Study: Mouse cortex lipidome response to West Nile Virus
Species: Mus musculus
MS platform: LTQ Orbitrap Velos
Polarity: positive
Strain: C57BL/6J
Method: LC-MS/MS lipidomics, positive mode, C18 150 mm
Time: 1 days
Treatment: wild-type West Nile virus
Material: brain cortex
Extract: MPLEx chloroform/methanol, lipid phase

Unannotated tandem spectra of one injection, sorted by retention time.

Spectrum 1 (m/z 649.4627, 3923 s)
(347.1959,4);
(348.2448,6);
(349.2846,5);
(385.2679,5);
(386.2698,12);
(387.2744,8);
(441.3659,28);
(442.3324,100);
(443.3392,100);
(537.4942,4);
(592.4766,14);
(593.4787,57)

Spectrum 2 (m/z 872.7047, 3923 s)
(184.0676,62);
(275.1213,27);
(476.2230,15);
(509.2868,15);
(523.5137,12);
(576.6489,27);
(597.6516,13);
(598.5006,100);
(599.5784,84);
(608.3970,13);
(816.4122,62);
(854.3528,22);
(854.9923,15);
(855.6719,19)

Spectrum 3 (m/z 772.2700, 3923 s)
(149.0445,58);
(167.0555,12);
(184.0736,10);
(221.0837,100);
(225.0424,75);
(239.0944,34);
(281.0504,28);
(295.1021,21);
(299.0610,34);
(308.2948,8);
(355.0703,8);
(369.1211,7);
(441.2884,8);
(442.2932,7)

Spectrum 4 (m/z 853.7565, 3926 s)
(597.4071,38);
(601.2410,24);
(645.4708,43);
(647.3419,23);
(673.6803,100);
(675.3148,17);
(691.7943,47);
(710.7922,19);
(712.8828,24);
(796.7452,18);
(798.6459,17);
(817.9443,29);
(836.0977,54);
(836.9041,30)

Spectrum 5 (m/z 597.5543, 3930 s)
(185.1443,5);
(203.1236,4);
(211.1761,4);
(233.1642,4);
(237.2733,4);
(269.2353,7);
(311.1692,100);
(541.8955,3);
(542.6277,3)

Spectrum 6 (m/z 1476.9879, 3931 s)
(602.6006,36);
(849.5267,25);
(851.7017,25);
(873.5189,37);
(874.6100,45);
(875.5559,90);
(876.5388,100);
(877.6265,58);
(878.6383,23);
(899.6770,17);
(900.5992,26);
(901.5847,28);
(902.4873,20);
(1459.1984,26)

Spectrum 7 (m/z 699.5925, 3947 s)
(357.3125,55);
(375.3096,17);
(429.2866,100);
(681.6768,43)

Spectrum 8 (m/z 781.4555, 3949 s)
(231.2116,13);
(389.3727,23);
(487.4611,16);
(587.5122,17);
(601.6266,13);
(619.7921,40);
(640.4293,12);
(665.4386,21);
(669.5763,14);
(683.8868,33);
(697.7444,17);
(709.6335,13);
(763.8341,100);
(764.8195,26)

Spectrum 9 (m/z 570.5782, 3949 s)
(347.1445,5);
(375.2690,7);
(417.4952,12);
(427.4726,6);
(453.5359,8);
(459.3347,14);
(461.4200,44);
(498.2338,5);
(533.5359,21);
(535.6693,7);
(544.4109,11);
(553.5196,14);
(554.4818,8);
(570.5847,100)

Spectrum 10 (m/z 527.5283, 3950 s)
(135.0151,47);
(178.0679,26);
(285.2347,27);
(359.4021,33);
(386.2809,100);
(387.3619,33);
(419.4319,82);
(445.4797,56);
(467.5205,31);
(472.0998,23);
(479.9989,30);
(509.5340,76);
(510.1424,38);
(523.4091,26)

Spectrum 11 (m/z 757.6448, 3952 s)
(184.1523,3);
(505.3195,12);
(506.2464,3);
(574.6269,13);
(659.4889,3);
(697.4943,16);
(698.5605,52);
(699.6316,13);
(712.8149,3);
(727.5114,5);
(738.6915,5);
(739.7716,21);
(740.5743,6);
(757.6483,100)

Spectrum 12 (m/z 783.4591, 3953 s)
(184.0123,6);
(305.3185,4);
(340.0515,13);
(341.0171,13);
(342.0648,14);
(389.4632,36);
(391.4368,33);
(407.4290,100);
(409.4956,95);
(621.6910,4);
(724.5100,18);
(765.3308,15);
(766.4773,80)

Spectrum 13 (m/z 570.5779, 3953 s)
(185.1352,31);
(199.2111,9);
(409.3788,14);
(423.3726,100);
(437.4309,4);
(534.2725,3);
(552.5671,9);
(553.5007,20)

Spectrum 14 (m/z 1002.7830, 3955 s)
(330.1987,24);
(417.2483,24);
(478.1963,28);
(736.5787,29);
(746.7328,25);
(748.4308,44);
(750.1477,24);
(764.5936,100);
(785.9500,47);
(904.8702,29);
(942.7797,27);
(964.1124,42);
(983.8812,27);
(984.9866,36)

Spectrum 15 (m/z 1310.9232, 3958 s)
(321.0658,25);
(724.5507,18);
(758.4945,25);
(862.7225,35);
(868.9039,21);
(870.5870,24);
(972.7515,18);
(1123.3270,24);
(1223.2501,21);
(1256.8414,36);
(1276.8424,45);
(1278.8350,48);
(1292.2549,28);
(1293.0979,100)

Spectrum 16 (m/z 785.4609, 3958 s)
(365.0457,52);
(410.4516,84);
(479.1470,17);
(726.8085,59);
(767.6660,100);
(768.8575,55)

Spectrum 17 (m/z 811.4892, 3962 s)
(183.9890,95);
(628.5461,13);
(630.6962,21);
(631.7338,94);
(648.5743,15);
(649.7098,53);
(670.6024,12);
(713.5552,100);
(723.2499,17);
(752.5764,98);
(767.8502,25);
(768.6151,94);
(793.7904,26);
(794.6866,17)

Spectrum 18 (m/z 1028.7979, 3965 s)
(264.9411,20);
(401.2884,76);
(629.4825,18);
(764.6477,37);
(844.4683,19);
(846.7052,15);
(967.9865,26);
(968.9009,100);
(969.8308,28);
(971.7288,31);
(975.1829,19);
(1010.0929,22);
(1011.0614,26);
(1011.8116,15)

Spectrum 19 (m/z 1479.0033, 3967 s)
(601.5625,30);
(602.5912,37);
(603.5792,19);
(604.5179,13);
(852.4735,9);
(873.5315,9);
(874.5690,11);
(875.5459,45);
(876.4672,100);
(877.5060,86);
(878.5999,36);
(901.5872,15);
(902.6237,19);
(903.6044,14)

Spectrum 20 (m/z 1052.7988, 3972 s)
(416.2500,3);
(526.4470,5);
(651.8298,3);
(766.4189,6);
(868.7151,5);
(869.7557,18);
(898.4128,4);
(938.1218,5);
(983.6157,3);
(993.6412,100);
(1009.6437,5);
(1016.1193,4);
(1034.9489,25)

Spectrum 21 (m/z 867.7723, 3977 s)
(376.3465,8);
(487.4840,8);
(603.4865,18);
(615.5430,13);
(643.9835,8);
(687.7264,100);
(705.8373,28);
(730.3947,9);
(817.8030,13);
(835.5690,8);
(841.1091,10);
(849.8021,34);
(850.9208,9);
(853.1488,9)

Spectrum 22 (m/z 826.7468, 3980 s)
(260.2046,15);
(289.2842,16);
(337.3618,16);
(432.5316,12);
(518.2983,16);
(575.4664,28);
(682.9541,15);
(738.7946,17);
(764.8226,22);
(783.4775,15);
(791.8326,20);
(798.7150,16);
(808.8954,100);
(809.9432,23)

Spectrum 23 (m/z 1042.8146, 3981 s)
(310.3102,17);
(385.2734,15);
(542.5657,3);
(560.5762,79);
(578.5864,5);
(640.5417,6);
(658.5526,100)

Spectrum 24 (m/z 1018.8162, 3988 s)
(258.9837,7);
(417.3809,6);
(532.5844,7);
(630.6453,100);
(631.6841,16);
(639.4592,7);
(715.4078,7);
(957.5197,13);
(964.2198,6);
(978.0729,6);
(982.0775,6);
(1000.0171,27);
(1000.8794,26);
(1001.7323,31)

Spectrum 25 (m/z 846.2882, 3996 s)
(149.0444,47);
(167.0548,10);
(184.0728,31);
(221.0838,100);
(225.0424,68);
(239.0943,39);
(281.0505,27);
(295.1026,26);
(299.0607,35);
(355.0685,8);
(369.1225,7);
(423.3065,7);
(477.3568,9);
(773.6640,4)

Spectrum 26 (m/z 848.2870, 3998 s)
(149.0446,56);
(167.0553,11);
(221.0838,100);
(222.0843,23);
(223.0804,23);
(225.0424,73);
(226.0418,17);
(227.0381,18);
(239.0944,41);
(240.0939,13);
(281.0503,24);
(295.1013,26);
(299.0614,25);
(301.0576,13)

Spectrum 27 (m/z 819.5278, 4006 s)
(313.3173,11);
(357.1299,10);
(371.0787,21);
(445.5067,44);
(463.5135,100);
(507.4819,10);
(636.5493,10);
(678.9978,11);
(776.7267,25);
(787.0507,9);
(800.8839,34);
(801.8588,12);
(802.7106,31);
(810.7222,18)

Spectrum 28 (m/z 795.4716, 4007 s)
(197.0360,20);
(335.2500,15);
(340.1552,12);
(421.4996,100);
(543.6292,24);
(615.7262,13);
(627.9750,12);
(654.6885,19);
(697.6816,24);
(708.7898,16);
(759.3134,16);
(764.0505,30);
(777.7053,35);
(778.7212,24)

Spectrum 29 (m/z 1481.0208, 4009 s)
(601.6224,16);
(602.6263,22);
(603.5026,31);
(604.5616,24);
(605.5465,17);
(606.5519,6);
(852.5667,6);
(859.7079,8);
(875.5640,28);
(876.5099,66);
(877.5129,100);
(878.5420,89);
(879.5385,54);
(880.6180,20)

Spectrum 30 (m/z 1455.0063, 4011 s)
(577.4994,44);
(604.7542,68);
(606.6408,41);
(849.7462,38);
(850.5872,48);
(851.7000,91);
(852.5398,71);
(853.5155,35);
(854.5731,30);
(877.6110,34);
(878.6642,66);
(879.5670,100);
(880.5980,77);
(1438.1823,33)

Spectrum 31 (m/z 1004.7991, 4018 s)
(370.3343,33);
(548.1766,38);
(644.9264,32);
(753.7479,36);
(760.0260,49);
(820.2096,76);
(847.8763,51);
(942.4392,40);
(944.7880,52);
(959.6300,40);
(981.8234,42);
(986.0967,100);
(987.1085,95);
(996.2982,41)

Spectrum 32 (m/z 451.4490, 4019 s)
(359.4352,4);
(377.3919,14);
(379.4673,5);
(397.4057,100)

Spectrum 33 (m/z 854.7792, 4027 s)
(279.0371,20);
(390.4181,39);
(436.2896,16);
(559.5682,33);
(571.5673,17);
(572.5299,19);
(598.3196,30);
(603.1743,23);
(767.1582,29);
(774.8595,28);
(795.6870,23);
(810.0148,29);
(827.8306,22);
(836.8545,100)

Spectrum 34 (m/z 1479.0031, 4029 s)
(95.0854,10);
(176.9917,5);
(256.9583,12);
(265.2523,8);
(274.9688,100);
(275.9717,9);
(276.9730,7);
(601.5177,11);
(602.5216,20);
(603.5291,22);
(604.5364,22);
(605.5392,9);
(1157.8405,5);
(1297.4321,9)

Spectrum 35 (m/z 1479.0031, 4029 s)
(601.5842,23);
(602.5980,35);
(603.5913,34);
(604.5795,28);
(605.5968,9);
(852.5804,6);
(858.5754,5);
(875.5417,65);
(876.5291,92);
(877.5474,100);
(878.5420,98);
(879.5607,37);
(901.6311,6);
(902.5281,5)

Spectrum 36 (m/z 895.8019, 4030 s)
(497.4322,2);
(498.2475,2);
(499.1947,4);
(508.7139,2);
(529.6370,2);
(621.6775,3);
(835.4648,2);
(836.5531,9);
(837.7502,2);
(850.0514,2);
(851.9174,2);
(877.7273,11);
(878.8807,2);
(895.7998,100)

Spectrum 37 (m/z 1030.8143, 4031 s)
(563.8524,47);
(691.5072,23);
(946.5453,33);
(953.0585,30);
(970.6890,22);
(971.8918,38);
(973.8473,32);
(974.7374,68);
(994.1929,39);
(1000.9115,100);
(1003.0474,31);
(1012.1045,95);
(1012.7465,81);
(1014.1389,51)

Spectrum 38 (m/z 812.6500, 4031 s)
(110.0213,4);
(120.9659,14);
(184.0729,100);
(185.0769,13);
(186.0776,4);
(207.9975,86);
(605.5497,21);
(627.5303,7);
(714.4634,3)

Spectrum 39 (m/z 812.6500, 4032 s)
(207.9444,22);
(586.8160,22);
(627.7418,32);
(629.6796,27);
(630.7378,24);
(631.7092,41);
(632.7084,100);
(650.6509,53);
(672.4351,50);
(715.7151,27);
(754.5570,23);
(769.5084,29);
(784.9395,45);
(794.9073,66)

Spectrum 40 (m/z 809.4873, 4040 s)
(184.1049,4);
(340.0668,15);
(417.4424,42);
(435.4663,100);
(711.8235,5);
(750.7087,3);
(792.5320,30)

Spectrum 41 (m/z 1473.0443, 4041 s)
(849.4612,45);
(850.5546,36);
(871.4796,100);
(872.5519,67);
(873.5800,40);
(874.6318,46);
(875.5687,41);
(876.6534,30);
(877.5134,34);
(878.6179,32);
(897.5685,60);
(898.6351,62);
(1455.2651,26);
(1473.0599,46)

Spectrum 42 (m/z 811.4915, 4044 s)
(339.9926,15);
(341.0005,11);
(342.0941,17);
(417.4175,50);
(418.4118,29);
(419.4183,43);
(434.2636,4);
(435.4743,94);
(436.4641,75);
(437.4378,100);
(713.5002,4);
(792.5651,4);
(793.7377,18);
(794.5514,47)

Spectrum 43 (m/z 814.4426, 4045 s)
(118.9141,4);
(120.9665,6);
(158.0759,4);
(164.0078,7);
(184.0728,21);
(296.3210,4);
(350.9321,4);
(491.2208,4);
(555.1286,4);
(595.4832,4);
(599.3279,4);
(651.5056,5);
(673.5139,10);
(814.4434,100)

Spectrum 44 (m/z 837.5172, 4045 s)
(101.9028,6);
(127.0484,6);
(184.0729,100);
(242.7318,7);
(254.9706,6);
(260.0170,7);
(302.7315,7);
(354.7992,6);
(521.2614,12);
(549.3013,9);
(574.6685,7);
(639.3433,7);
(761.5004,27);
(773.5396,49)

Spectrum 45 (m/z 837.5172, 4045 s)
(375.4377,61);
(574.2632,14);
(588.1213,23);
(631.7114,11);
(653.5114,38);
(658.8368,91);
(660.6938,42);
(697.9552,34);
(776.7875,41);
(795.6229,38);
(811.5037,26);
(814.6134,26);
(820.0840,32);
(822.0354,100)

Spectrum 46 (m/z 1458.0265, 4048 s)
(577.7153,16);
(579.4704,17);
(603.5359,20);
(606.4923,19);
(851.7025,16);
(852.4829,37);
(853.5857,86);
(854.4944,40);
(877.5162,22);
(878.5103,49);
(879.6172,100);
(880.5969,53);
(881.3783,18);
(1439.8441,22)

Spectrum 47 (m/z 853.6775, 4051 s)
(317.2801,31);
(512.4949,32);
(527.3740,41);
(545.8910,40);
(548.7268,39);
(579.5491,47);
(597.4250,31);
(727.7330,33);
(730.1312,35);
(743.7263,52);
(755.1018,30);
(755.7190,49);
(769.8219,27);
(836.1696,100)

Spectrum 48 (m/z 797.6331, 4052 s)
(95.0854,3);
(109.1011,4);
(123.1166,3);
(135.1167,3);
(149.1321,3);
(197.0805,81);
(198.0838,36);
(199.0855,7);
(766.6190,4);
(797.6335,100)

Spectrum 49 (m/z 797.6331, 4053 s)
(197.0245,100);
(198.1016,52);
(504.5014,18);
(516.5247,16);
(579.5468,25);
(599.7379,16);
(612.7603,17);
(701.6202,18);
(715.6216,24);
(741.5487,30);
(754.5765,20);
(765.6658,51);
(779.8615,73);
(780.7524,18)

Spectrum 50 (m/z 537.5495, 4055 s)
(245.2805,26);
(253.2778,26);
(256.1980,25);
(281.3278,27);
(325.2962,24);
(363.4232,30);
(407.4475,37);
(444.1711,21);
(462.7450,34);
(463.4576,100);
(465.5010,69);
(481.3101,33);
(484.5712,31);
(520.7451,26)

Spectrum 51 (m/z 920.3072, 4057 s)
(147.0653,3);
(149.0446,58);
(167.0552,10);
(207.0319,8);
(209.0111,6);
(221.0840,100);
(225.0426,75);
(239.0945,43);
(281.0505,32);
(295.1027,23);
(299.0613,39);
(313.1125,4);
(355.0695,9);
(369.1206,8)

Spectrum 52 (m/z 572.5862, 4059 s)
(316.2544,53);
(319.1758,44);
(321.1605,32);
(333.3174,38);
(374.3083,30);
(455.6967,49);
(491.3989,54);
(500.5023,38);
(501.7757,36);
(513.4344,22);
(518.5301,29);
(530.9368,23);
(538.7856,46);
(554.6639,100)

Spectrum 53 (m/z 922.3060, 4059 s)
(149.0448,69);
(221.0841,100);
(222.0844,23);
(223.0803,14);
(225.0427,80);
(226.0421,13);
(227.0386,10);
(239.0946,44);
(241.0917,10);
(281.0504,26);
(283.0490,11);
(295.1026,21);
(297.0988,10);
(299.0616,32)

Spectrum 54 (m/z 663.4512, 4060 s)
(383.1397,13);
(439.2027,53);
(495.2648,100);
(551.3276,12)

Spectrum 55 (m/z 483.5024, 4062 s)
(300.3518,23);
(301.3177,14);
(315.3241,23);
(328.3022,22);
(329.4025,15);
(339.3659,15);
(342.3696,17);
(343.3271,14);
(370.2647,14);
(385.4460,18);
(393.3745,22);
(399.4673,25);
(411.3179,100);
(465.4549,64)

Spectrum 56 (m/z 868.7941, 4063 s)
(242.9098,48);
(483.5034,38);
(490.5335,36);
(584.3412,100);
(613.1928,42);
(652.6797,31);
(661.2404,39);
(709.5416,47);
(808.2391,49);
(809.1394,51);
(812.4604,45);
(850.2734,44);
(851.6151,45);
(858.6888,56)

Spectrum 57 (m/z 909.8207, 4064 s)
(627.6360,2);
(649.5657,3);
(657.6243,3);
(848.2585,3);
(849.8781,3);
(850.8422,3);
(866.0188,2);
(875.8804,2);
(881.0352,3);
(881.6791,3);
(887.6145,2);
(891.9137,8);
(894.8110,5);
(909.8181,100)

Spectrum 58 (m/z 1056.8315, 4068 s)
(430.3338,24);
(651.5730,37);
(770.6819,21);
(774.6920,17);
(792.7133,73);
(872.7170,16);
(873.7346,24);
(940.3851,15);
(996.8873,42);
(997.8689,72);
(1026.8949,21);
(1032.9004,15);
(1039.1249,100);
(1039.9685,15)

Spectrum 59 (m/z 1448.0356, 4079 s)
(550.4141,30);
(576.1982,50);
(845.6398,32);
(849.4655,31);
(851.4438,37);
(855.5388,45);
(871.6226,38);
(872.4734,91);
(873.5425,95);
(874.4729,100);
(899.7382,46);
(900.5858,40);
(1192.8114,25);
(1431.2388,37)

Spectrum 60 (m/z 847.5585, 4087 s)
(396.1942,31);
(542.2521,27);
(593.2915,36);
(595.3836,79);
(635.3326,32);
(637.5521,24);
(651.3903,43);
(774.5468,23);
(802.9851,27);
(817.2528,24);
(820.9464,24);
(828.9623,100);
(829.7415,81);
(830.7905,33)

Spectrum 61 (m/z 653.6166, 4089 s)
(161.0892,39);
(271.1015,30);
(305.2461,32);
(341.3763,58);
(367.2535,44);
(369.3037,43);
(397.2809,36);
(429.8292,30);
(455.4226,32);
(468.3672,37);
(555.2349,31);
(635.7462,100);
(636.6033,57);
(645.5307,34)

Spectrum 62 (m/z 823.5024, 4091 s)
(293.2874,23);
(387.1797,25);
(509.6746,33);
(549.5386,26);
(554.5967,29);
(653.4137,53);
(680.0505,44);
(715.0497,45);
(749.4156,28);
(787.5809,34);
(789.0599,50);
(794.0244,63);
(805.0675,100);
(815.4254,56)

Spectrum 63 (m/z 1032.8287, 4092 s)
(504.3054,7);
(614.5660,8);
(616.7623,12);
(750.6257,8);
(768.6354,9);
(848.7583,18);
(850.0790,7);
(899.9438,7);
(971.7347,17);
(972.8160,100);
(973.7184,19);
(1014.1709,19);
(1015.0461,13);
(1016.0925,8)

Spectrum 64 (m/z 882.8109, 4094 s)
(124.8571,22);
(143.1746,23);
(184.0741,27);
(185.1342,22);
(188.7740,21);
(196.1265,23);
(207.9973,27);
(278.9405,86);
(309.2448,25);
(339.2814,23);
(479.4837,49);
(795.4802,100);
(869.3837,30);
(877.7619,22)

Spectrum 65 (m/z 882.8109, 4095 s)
(513.7853,23);
(601.5299,27);
(622.5396,16);
(651.7195,19);
(689.2815,19);
(737.5094,19);
(793.7527,18);
(794.7097,51);
(795.5291,100);
(815.0687,24);
(823.9823,18);
(864.0272,28);
(864.9858,82);
(865.9569,17)

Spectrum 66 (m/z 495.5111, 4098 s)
(229.1153,20);
(271.2953,21);
(285.2587,32);
(299.3675,41);
(313.2557,43);
(327.3931,40);
(341.3840,37);
(355.4042,40);
(369.3714,39);
(383.3677,48);
(397.4722,40);
(425.4474,31);
(439.3010,100);
(475.5213,25)

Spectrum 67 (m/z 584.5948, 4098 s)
(109.1004,20);
(188.2412,18);
(220.0877,100);
(247.8161,18);
(273.3066,16);
(306.2651,16);
(432.4562,53)

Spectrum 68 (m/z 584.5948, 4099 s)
(235.1802,2);
(369.3426,4);
(420.3709,2);
(452.4833,3);
(472.8798,3);
(506.6966,3);
(515.3973,3);
(532.4574,3);
(539.3822,2);
(548.4866,3);
(566.1889,18);
(567.2607,13);
(582.5828,2);
(584.5980,100)

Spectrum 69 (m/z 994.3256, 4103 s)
(147.0652,5);
(149.0446,58);
(167.0551,11);
(207.0319,7);
(209.0112,6);
(221.0839,100);
(225.0425,74);
(239.0945,43);
(281.0505,33);
(285.0084,4);
(295.1025,23);
(299.0612,39);
(355.0691,12);
(369.1208,8)

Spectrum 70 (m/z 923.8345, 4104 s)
(497.7760,16);
(583.2904,19);
(597.3771,15);
(641.3151,32);
(742.7000,16);
(825.9424,16);
(835.9910,83);
(838.5236,37);
(840.6520,18);
(863.5879,16);
(864.8246,26);
(878.9999,24);
(905.7437,100);
(906.9359,17)

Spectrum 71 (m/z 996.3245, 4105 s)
(149.0446,74);
(167.0548,14);
(221.0838,100);
(222.0838,23);
(223.0808,17);
(225.0425,77);
(226.0429,14);
(227.0368,11);
(239.0947,43);
(281.0505,27);
(282.0508,11);
(295.1023,17);
(299.0609,35);
(300.0618,11)

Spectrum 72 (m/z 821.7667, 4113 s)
(116.9965,36);
(167.9793,63);
(184.0727,100);
(184.2067,39);
(196.8885,36);
(262.7565,44);
(276.3054,34);
(303.8451,42);
(381.8561,46);
(436.6776,35);
(637.1650,37);
(698.9199,41);
(785.6939,89);
(799.1509,34)

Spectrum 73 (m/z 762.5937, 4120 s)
(183.9832,100);
(184.9531,6);
(577.6063,6);
(621.4129,4);
(719.5023,4);
(743.8569,5);
(744.6635,5);
(762.5946,30)

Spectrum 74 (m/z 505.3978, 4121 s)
(167.1906,18);
(253.0569,100);
(283.2365,50);
(313.2622,29);
(323.3423,19);
(335.0895,32);
(379.3903,17);
(385.4329,22);
(390.4179,19);
(408.4594,31);
(415.1885,27);
(417.3804,36);
(487.7243,53);
(498.1938,17)

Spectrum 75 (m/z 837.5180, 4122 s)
(339.9742,16);
(340.9387,5);
(445.5255,17);
(446.5009,46);
(463.4756,29);
(464.4978,100);
(653.5742,4);
(791.6288,3);
(820.5033,7);
(821.5383,27)

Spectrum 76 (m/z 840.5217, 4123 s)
(195.1649,10);
(445.6745,23);
(446.5184,56);
(447.6514,23);
(464.4912,100);
(465.4945,49);
(466.5371,28);
(655.6725,84);
(763.6416,21);
(770.0872,8);
(793.6294,22);
(804.3925,8);
(822.6901,39);
(823.6335,17)

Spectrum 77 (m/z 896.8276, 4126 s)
(308.3647,24);
(388.2881,22);
(390.3406,13);
(487.7503,13);
(518.3467,13);
(610.6025,13);
(759.6101,14);
(805.8788,15);
(809.4768,18);
(837.8241,20);
(841.8967,16);
(853.2034,24);
(878.4495,39);
(879.4482,100)

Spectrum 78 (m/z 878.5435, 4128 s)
(541.6713,13);
(597.3936,18);
(600.7147,8);
(604.6144,100);
(709.6251,12);
(745.0492,13);
(748.3618,10);
(788.7369,12);
(841.8876,16);
(842.8909,10);
(848.6373,13);
(849.4026,10);
(859.9908,30);
(860.7264,15)

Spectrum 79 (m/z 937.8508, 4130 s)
(537.5505,19);
(608.6189,17);
(685.3674,42);
(735.9994,16);
(795.4839,17);
(805.6569,31);
(849.8956,22);
(877.8872,21);
(879.6174,30);
(894.9132,16);
(901.9724,18);
(902.9172,20);
(919.8516,100);
(920.8104,24)

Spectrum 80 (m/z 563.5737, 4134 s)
(471.4902,5);
(473.5409,3);
(489.5164,27);
(509.5186,100);
(510.2718,4)

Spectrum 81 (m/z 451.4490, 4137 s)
(195.2170,3);
(377.3640,19);
(379.3152,9);
(397.3878,100);
(398.2485,5);
(433.4223,8);
(434.3763,4)

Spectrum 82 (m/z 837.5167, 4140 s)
(340.0870,15);
(445.4532,40);
(463.4453,76);
(464.3138,3);
(651.6876,9);
(652.6790,100);
(777.7040,4);
(800.5068,4);
(819.2080,5);
(820.3953,22)

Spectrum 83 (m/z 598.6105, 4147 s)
(177.0404,62);
(313.2287,89);
(353.4077,45);
(354.9911,45);
(364.3521,55);
(410.2687,65);
(416.2879,58);
(417.4655,83);
(453.2384,64);
(459.4915,100);
(500.7509,37);
(553.6408,55);
(554.4012,45);
(581.1389,84)

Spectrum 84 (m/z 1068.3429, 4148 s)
(221.0174,14);
(281.0224,25);
(295.1138,33);
(369.1634,44);
(443.2017,11);
(866.0432,10);
(930.2528,13);
(965.9493,13);
(980.0563,19);
(1006.1862,23);
(1008.1144,23);
(1012.7441,15);
(1050.0862,100);
(1051.1761,32)

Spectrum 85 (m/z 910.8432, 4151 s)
(115.0750,32);
(185.1525,39);
(199.1696,34);
(243.1646,31);
(283.0172,73);
(283.0605,29);
(427.8766,32);
(451.4489,38);
(479.4853,100);
(552.5038,30);
(714.1772,29);
(850.8690,55);
(857.0148,29);
(860.5033,32)

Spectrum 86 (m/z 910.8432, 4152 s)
(572.7867,21);
(626.6815,18);
(628.5714,30);
(650.6861,93);
(655.3934,19);
(656.5762,23);
(668.7208,19);
(757.5712,18);
(850.7079,34);
(852.9132,33);
(875.2546,27);
(892.1519,71);
(892.9766,100);
(893.9175,53)

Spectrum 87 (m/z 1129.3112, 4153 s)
(281.0616,25);
(340.9789,49);
(355.3675,35);
(356.0592,70);
(429.2288,87);
(523.4271,32);
(877.6384,53);
(878.6416,53);
(947.7705,49);
(1070.8199,51);
(1071.8252,82);
(1073.9672,29);
(1112.0796,43);
(1113.0171,100)

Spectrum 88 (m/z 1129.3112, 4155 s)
(281.0116,42);
(340.9894,70);
(342.0205,23);
(355.0508,58);
(356.1011,44);
(429.0434,100);
(430.1060,58);
(503.0786,44);
(518.3988,19);
(806.6875,17);
(877.5703,20);
(1096.3503,22);
(1111.0476,36);
(1112.1106,54)

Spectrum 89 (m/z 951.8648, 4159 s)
(351.3099,4);
(600.6385,4);
(601.5183,4);
(621.5248,37);
(622.5005,100);
(623.5714,58);
(645.4830,19);
(646.4760,76);
(647.4763,57);
(648.5288,10);
(693.5134,11);
(694.4875,47);
(695.5730,29);
(933.7833,4)

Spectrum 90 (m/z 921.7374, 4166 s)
(293.2963,4);
(311.3090,4);
(480.5524,4);
(494.5230,5);
(575.5516,60);
(576.5797,100);
(621.6716,4);
(622.5115,5);
(649.5228,5);
(650.5773,16);
(836.5437,5);
(886.6924,4);
(903.8770,8);
(904.7252,41)

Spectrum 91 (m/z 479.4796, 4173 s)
(387.3957,5);
(389.4413,3);
(405.4158,17);
(407.3995,5);
(425.4267,100);
(426.4813,4)
